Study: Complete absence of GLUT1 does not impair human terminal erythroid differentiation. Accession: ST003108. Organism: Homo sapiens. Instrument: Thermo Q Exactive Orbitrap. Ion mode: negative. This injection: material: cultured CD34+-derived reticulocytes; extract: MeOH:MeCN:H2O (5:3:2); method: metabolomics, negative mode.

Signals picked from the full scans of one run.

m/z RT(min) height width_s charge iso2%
458.930 0.71 1.2e4 4 - -
450.943 0.71 1.1e4 8 - -
532.946 0.71 1.1e4 4 - -
472.945 0.71 1.1e4 5 - -
464.959 0.71 1.0e4 5 - -
480.990 0.71 1.0e4 5 - -
213.085 0.71 9.1e3 8 - -
769.011 0.71 8.6e3 2 - -
690.925 0.71 8.3e3 3 - -
486.961 0.71 8.0e3 4 - -
662.893 0.71 8.0e3 5 - -
650.967 0.71 7.9e3 3 - -
638.848 0.71 7.4e3 4 - -
614.949 0.71 7.3e3 3 - -
562.936 0.71 6.7e3 4 - -
478.975 0.71 5.9e3 3 - -
420.909 0.71 5.6e3 3 - -
632.903 0.71 1.5e4 5 - -
396.971 0.71 1.2e4 5 - -
616.907 0.71 5.9e3 4 - -
482.948 0.71 5.8e3 4 - -
466.938 0.72 3.9e4 7 - -
512.901 0.72 1.1e4 4 - -
594.905 0.72 9.8e3 4 - -
430.898 0.72 8.1e3 7 - -
400.945 0.72 5.3e3 8 - -
278.950 0.73 5.5e4 8 - -
384.935 0.73 4.0e4 7 - -
400.909 0.73 2.2e4 6 - -
550.899 0.73 2.0e4 5 - -
534.925 0.73 1.7e4 6 - -
498.886 0.73 1.1e4 6 - -
580.889 0.73 9.1e3 6 - -
314.969 0.73 8.8e3 12 - -
520.910 0.73 8.7e3 6 - -
566.874 0.73 8.5e3 5 - -
444.914 0.73 8.1e3 5 - -
648.877 0.73 7.5e3 3 - -
670.878 0.73 7.2e3 5 - -
484.870 0.73 6.2e3 5 - -
474.879 0.73 5.9e3 4 - -
716.865 0.73 5.7e3 3 - -
416.883 0.73 5.6e3 5 - -
264.934 0.74 5.5e4 7 - -
332.922 0.74 4.3e4 6 - -
196.946 0.74 2.6e4 8 - -
382.956 0.74 1.7e4 5 - -
468.896 0.74 1.5e4 6 - -
618.887 0.74 1.2e4 5 - -
390.880 0.74 9.3e3 7 - -
518.931 0.74 9.1e3 5 - -
548.920 0.74 9.0e3 5 - -
348.896 0.74 8.9e3 5 - -
602.913 0.74 8.0e3 6 - -
224.952 0.74 7.4e3 7 - -
634.861 0.74 6.1e3 6 - -
280.908 0.74 6.0e3 7 - -
550.878 0.74 5.6e3 7 - -
294.924 0.74 5.2e3 7 - -
347.941 0.74 4.5e3 4 - -
99.005 0.75 6.6e4 10 - -
234.981 0.75 3.6e4 11 - -
166.993 0.75 2.9e4 12 - -
482.912 0.75 2.4e4 7 - -
254.905 0.75 2.2e4 11 - -
322.893 0.75 2.0e4 10 - -
452.922 0.75 1.8e4 7 - -
332.958 0.75 7.6e3 8 - -
398.931 0.75 7.5e3 7 - -
426.899 0.75 6.8e3 7 - -
392.877 0.75 4.9e3 5 - -
504.915 0.76 1.3e4 6 - -
574.861 0.76 1.3e4 6 - -
540.871 0.76 1.1e4 7 - -
656.864 0.76 1.0e4 6 - -
536.884 0.76 9.2e3 7 - -
572.902 0.76 8.9e3 5 - -
672.837 0.76 8.6e3 5 - -
324.890 0.76 8.2e3 9 - -
724.852 0.76 8.2e3 4 - -
510.860 0.76 7.7e3 10 - -
646.835 0.76 7.2e3 6 - -
740.825 0.76 6.2e3 3 - -
186.917 0.76 6.2e3 7 - -
632.819 0.76 6.1e3 7 - -
640.890 0.76 6.0e3 5 - -
714.821 0.76 6.0e3 4 - -
738.867 0.76 5.1e3 4 - -
554.804 0.76 4.4e3 5 - -
304.964 0.76 4.0e3 16 - -
266.932 0.76 3.8e3 3 - -
302.968 0.76 4.4e4 10 - -
520.889 0.76 1.6e4 7 - -
588.876 0.76 1.3e4 6 - -
558.887 0.76 1.0e4 5 - -
534.904 0.76 9.3e3 7 - -
536.863 0.76 9.2e3 7 - -
590.834 0.76 8.4e3 7 - -
586.918 0.76 8.2e3 5 - -
452.959 0.76 7.7e3 6 - -
